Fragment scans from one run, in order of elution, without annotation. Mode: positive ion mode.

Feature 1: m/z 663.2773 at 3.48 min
mz 106.967 intensity 101
mz 111.075 intensity 97
mz 151.108 intensity 105
mz 162.974 intensity 87
mz 200.960 intensity 105
mz 228.960 intensity 93
mz 246.155 intensity 95
mz 255.085 intensity 97
mz 295.190 intensity 109
mz 307.107 intensity 89
mz 313.075 intensity 91
mz 399.162 intensity 93
mz 403.135 intensity 99
mz 419.863 intensity 89
mz 437.975 intensity 115
mz 451.869 intensity 95
mz 464.382 intensity 95
mz 483.219 intensity 117
mz 491.192 intensity 91
mz 521.763 intensity 91
mz 530.889 intensity 99
mz 540.201 intensity 93
mz 541.280 intensity 127
mz 548.376 intensity 87
mz 549.598 intensity 101
mz 562.667 intensity 91
mz 579.113 intensity 93
mz 589.267 intensity 119
mz 593.492 intensity 93
mz 598.418 intensity 95
mz 627.409 intensity 109
mz 639.741 intensity 111
mz 659.414 intensity 107
mz 660.412 intensity 149
mz 661.397 intensity 216
mz 663.284 intensity 1000

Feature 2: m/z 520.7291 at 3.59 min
mz 232.099 intensity 76
mz 250.108 intensity 58
mz 283.101 intensity 68
mz 299.174 intensity 61
mz 309.109 intensity 61
mz 323.166 intensity 66
mz 327.162 intensity 60
mz 328.127 intensity 112
mz 328.172 intensity 58
mz 337.272 intensity 58
mz 347.149 intensity 61
mz 368.662 intensity 59
mz 369.666 intensity 62
mz 387.677 intensity 60
mz 390.165 intensity 58
mz 396.672 intensity 94
mz 399.699 intensity 66
mz 417.190 intensity 108
mz 419.081 intensity 59
mz 437.181 intensity 64
mz 438.684 intensity 60
mz 446.704 intensity 98
mz 471.201 intensity 64
mz 473.692 intensity 71
mz 491.740 intensity 119
mz 494.377 intensity 58
mz 498.528 intensity 93
mz 505.461 intensity 60
mz 505.725 intensity 94
mz 506.234 intensity 114
mz 506.733 intensity 234
mz 507.239 intensity 72
mz 507.736 intensity 100
mz 511.735 intensity 69
mz 518.337 intensity 61
mz 520.730 intensity 1000

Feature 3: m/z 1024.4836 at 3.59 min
mz 148.078 intensity 53
mz 258.111 intensity 48
mz 258.162 intensity 47
mz 327.055 intensity 56
mz 329.056 intensity 56
mz 329.114 intensity 45
mz 347.182 intensity 55
mz 468.052 intensity 55
mz 563.003 intensity 49
mz 599.000 intensity 39
mz 680.247 intensity 47
mz 686.406 intensity 49
mz 705.140 intensity 50
mz 790.169 intensity 65
mz 932.979 intensity 46
mz 944.454 intensity 53
mz 944.974 intensity 53
mz 947.875 intensity 53
mz 969.552 intensity 42
mz 980.625 intensity 41
mz 994.427 intensity 49
mz 994.479 intensity 49
mz 996.505 intensity 60
mz 997.494 intensity 34
mz 998.466 intensity 46
mz 1006.499 intensity 79
mz 1022.522 intensity 50
mz 1024.491 intensity 1000

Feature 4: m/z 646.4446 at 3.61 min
mz 185.169 intensity 22
mz 187.097 intensity 20
mz 220.048 intensity 20
mz 223.031 intensity 22
mz 226.094 intensity 24
mz 303.177 intensity 20
mz 308.190 intensity 22
mz 315.061 intensity 21
mz 315.231 intensity 20
mz 335.929 intensity 20
mz 374.057 intensity 22
mz 376.239 intensity 19
mz 378.264 intensity 19
mz 390.106 intensity 19
mz 412.273 intensity 19
mz 440.019 intensity 19
mz 450.724 intensity 22
mz 453.224 intensity 23
mz 465.297 intensity 21
mz 469.009 intensity 19
mz 478.181 intensity 29
mz 490.227 intensity 21
mz 493.184 intensity 20
mz 494.670 intensity 21
mz 497.266 intensity 21
mz 506.688 intensity 21
mz 508.414 intensity 19
mz 510.278 intensity 23
mz 520.731 intensity 31
mz 558.264 intensity 21
mz 611.359 intensity 25
mz 611.399 intensity 41
mz 629.186 intensity 23
mz 643.342 intensity 76
mz 644.435 intensity 169
mz 646.453 intensity 1000

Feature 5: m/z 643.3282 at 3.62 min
mz 69.962 intensity 571
mz 142.088 intensity 371
mz 170.085 intensity 400
mz 188.094 intensity 314
mz 193.128 intensity 390
mz 199.926 intensity 381
mz 226.953 intensity 733
mz 240.132 intensity 505
mz 244.120 intensity 333
mz 273.178 intensity 400
mz 290.176 intensity 371
mz 300.928 intensity 371
mz 307.230 intensity 476
mz 308.183 intensity 543
mz 312.129 intensity 343
mz 327.146 intensity 390
mz 370.169 intensity 381
mz 379.266 intensity 581
mz 380.270 intensity 352
mz 399.075 intensity 343
mz 419.252 intensity 390
mz 438.005 intensity 457
mz 441.900 intensity 362
mz 462.259 intensity 352
mz 501.991 intensity 381
mz 502.249 intensity 448
mz 505.081 intensity 352
mz 520.724 intensity 352
mz 615.825 intensity 457
mz 625.318 intensity 486
mz 632.214 intensity 467
mz 641.087 intensity 343
mz 641.374 intensity 352
mz 643.333 intensity 1000

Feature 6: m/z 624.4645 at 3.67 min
mz 107.087 intensity 47
mz 109.101 intensity 78
mz 125.099 intensity 46
mz 155.106 intensity 126
mz 157.111 intensity 43
mz 181.111 intensity 52
mz 197.133 intensity 46
mz 215.140 intensity 44
mz 221.862 intensity 49
mz 226.890 intensity 47
mz 240.193 intensity 173
mz 241.197 intensity 68
mz 268.191 intensity 1000
mz 268.716 intensity 48
mz 269.191 intensity 260
mz 297.133 intensity 44
mz 379.252 intensity 45
mz 381.275 intensity 873
mz 381.394 intensity 47
mz 382.278 intensity 305
mz 383.276 intensity 172
mz 401.089 intensity 59
mz 417.169 intensity 53
mz 418.882 intensity 45
mz 475.057 intensity 51
mz 480.137 intensity 56
mz 480.974 intensity 44
mz 492.358 intensity 59
mz 494.361 intensity 360
mz 495.360 intensity 61
mz 496.358 intensity 70
mz 601.058 intensity 57
mz 607.448 intensity 162
mz 608.448 intensity 52
mz 609.682 intensity 43
mz 622.031 intensity 50

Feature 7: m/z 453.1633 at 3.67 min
mz 112.048 intensity 79
mz 139.085 intensity 60
mz 167.077 intensity 71
mz 175.940 intensity 71
mz 221.124 intensity 60
mz 246.764 intensity 63
mz 256.095 intensity 65
mz 258.159 intensity 88
mz 285.100 intensity 93
mz 291.045 intensity 73
mz 294.033 intensity 81
mz 296.978 intensity 60
mz 297.098 intensity 76
mz 297.129 intensity 63
mz 297.922 intensity 88
mz 308.693 intensity 79
mz 313.040 intensity 58
mz 323.968 intensity 61
mz 325.137 intensity 58
mz 329.179 intensity 91
mz 330.183 intensity 65
mz 341.245 intensity 91
mz 348.199 intensity 66
mz 359.281 intensity 61
mz 366.921 intensity 58
mz 384.186 intensity 73
mz 386.850 intensity 68
mz 388.841 intensity 58
mz 397.129 intensity 68
mz 413.262 intensity 73
mz 421.300 intensity 84
mz 439.155 intensity 68
mz 441.322 intensity 78
mz 450.416 intensity 56
mz 451.277 intensity 75
mz 453.168 intensity 1000

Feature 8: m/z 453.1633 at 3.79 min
mz 136.976 intensity 53
mz 143.086 intensity 54
mz 165.089 intensity 53
mz 183.038 intensity 55
mz 195.071 intensity 40
mz 196.073 intensity 56
mz 257.134 intensity 39
mz 260.200 intensity 53
mz 262.190 intensity 45
mz 265.063 intensity 46
mz 286.911 intensity 46
mz 294.108 intensity 49
mz 298.111 intensity 58
mz 309.155 intensity 44
mz 315.701 intensity 52
mz 324.954 intensity 55
mz 325.183 intensity 41
mz 326.174 intensity 42
mz 335.174 intensity 43
mz 343.012 intensity 39
mz 354.971 intensity 42
mz 357.905 intensity 66
mz 373.703 intensity 56
mz 375.020 intensity 39
mz 390.204 intensity 48
mz 440.199 intensity 42
mz 451.201 intensity 33
mz 453.167 intensity 1000

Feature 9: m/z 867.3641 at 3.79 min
mz 129.070 intensity 51
mz 158.962 intensity 42
mz 204.155 intensity 43
mz 209.049 intensity 37
mz 226.950 intensity 38
mz 284.190 intensity 40
mz 289.109 intensity 38
mz 305.158 intensity 47
mz 324.932 intensity 37
mz 344.207 intensity 48
mz 379.244 intensity 49
mz 388.869 intensity 43
mz 395.204 intensity 38
mz 402.278 intensity 46
mz 415.167 intensity 39
mz 422.015 intensity 48
mz 437.195 intensity 88
mz 438.193 intensity 37
mz 453.167 intensity 1000
mz 454.173 intensity 256
mz 454.278 intensity 38
mz 455.168 intensity 177
mz 455.260 intensity 45
mz 456.150 intensity 72
mz 581.118 intensity 43
mz 628.417 intensity 55
mz 689.173 intensity 43
mz 741.098 intensity 39
mz 742.746 intensity 60
mz 758.916 intensity 50
mz 768.405 intensity 53
mz 776.701 intensity 42
mz 782.458 intensity 38
mz 791.927 intensity 39
mz 815.912 intensity 40
mz 824.358 intensity 38

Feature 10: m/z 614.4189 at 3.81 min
mz 177.098 intensity 18
mz 189.100 intensity 16
mz 192.131 intensity 16
mz 196.029 intensity 15
mz 226.957 intensity 17
mz 242.020 intensity 16
mz 311.258 intensity 21
mz 335.087 intensity 17
mz 344.252 intensity 19
mz 353.193 intensity 18
mz 365.254 intensity 53
mz 376.158 intensity 16
mz 384.266 intensity 22
mz 387.191 intensity 17
mz 396.168 intensity 24
mz 424.177 intensity 17
mz 437.197 intensity 24
mz 453.275 intensity 16
mz 456.324 intensity 31
mz 457.320 intensity 29
mz 461.741 intensity 18
mz 462.199 intensity 18
mz 475.183 intensity 18
mz 495.307 intensity 18
mz 509.298 intensity 26
mz 512.127 intensity 16
mz 524.003 intensity 17
mz 531.642 intensity 17
mz 532.625 intensity 16
mz 537.218 intensity 16
mz 572.049 intensity 16
mz 579.282 intensity 16
mz 606.361 intensity 16
mz 611.084 intensity 20
mz 612.410 intensity 50
mz 614.426 intensity 1000

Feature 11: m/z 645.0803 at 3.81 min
mz 102.067 intensity 49
mz 179.967 intensity 37
mz 189.139 intensity 40
mz 222.020 intensity 241
mz 223.022 intensity 37
mz 273.853 intensity 39
mz 289.160 intensity 39
mz 317.368 intensity 42
mz 329.706 intensity 38
mz 340.042 intensity 55
mz 366.086 intensity 81
mz 368.098 intensity 43
mz 369.090 intensity 44
mz 396.892 intensity 39
mz 399.055 intensity 37
mz 410.079 intensity 619
mz 411.083 intensity 163
mz 412.078 intensity 150
mz 413.076 intensity 100
mz 471.222 intensity 40
mz 480.124 intensity 43
mz 539.066 intensity 67
mz 540.066 intensity 40
mz 551.766 intensity 39
mz 565.114 intensity 69
mz 566.118 intensity 41
mz 567.111 intensity 44
mz 568.119 intensity 52
mz 596.119 intensity 40
mz 609.110 intensity 352
mz 610.114 intensity 156
mz 611.111 intensity 160
mz 612.109 intensity 57
mz 613.106 intensity 37
mz 641.374 intensity 39
mz 645.087 intensity 1000

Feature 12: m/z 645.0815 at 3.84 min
mz 135.119 intensity 46
mz 143.976 intensity 45
mz 151.978 intensity 49
mz 178.027 intensity 56
mz 200.123 intensity 45
mz 200.946 intensity 45
mz 222.022 intensity 123
mz 223.024 intensity 76
mz 240.891 intensity 47
mz 262.174 intensity 45
mz 285.157 intensity 47
mz 287.140 intensity 48
mz 358.116 intensity 55
mz 362.672 intensity 45
mz 366.090 intensity 85
mz 367.102 intensity 58
mz 368.091 intensity 72
mz 373.196 intensity 46
mz 374.096 intensity 72
mz 410.080 intensity 495
mz 411.077 intensity 182
mz 412.078 intensity 227
mz 472.316 intensity 47
mz 486.107 intensity 50
mz 530.775 intensity 44
mz 539.065 intensity 55
mz 540.065 intensity 45
mz 565.135 intensity 92
mz 566.137 intensity 83
mz 567.218 intensity 46
mz 599.276 intensity 49
mz 609.110 intensity 359
mz 610.112 intensity 200
mz 611.108 intensity 194
mz 612.110 intensity 61
mz 645.087 intensity 1000

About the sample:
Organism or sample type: Cyanobacteria
MS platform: maXis
Preparation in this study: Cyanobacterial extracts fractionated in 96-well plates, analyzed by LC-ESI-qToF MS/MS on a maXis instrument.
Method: LC-ESI-qToF MS/MS, maXis
Data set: Cyanobacteria
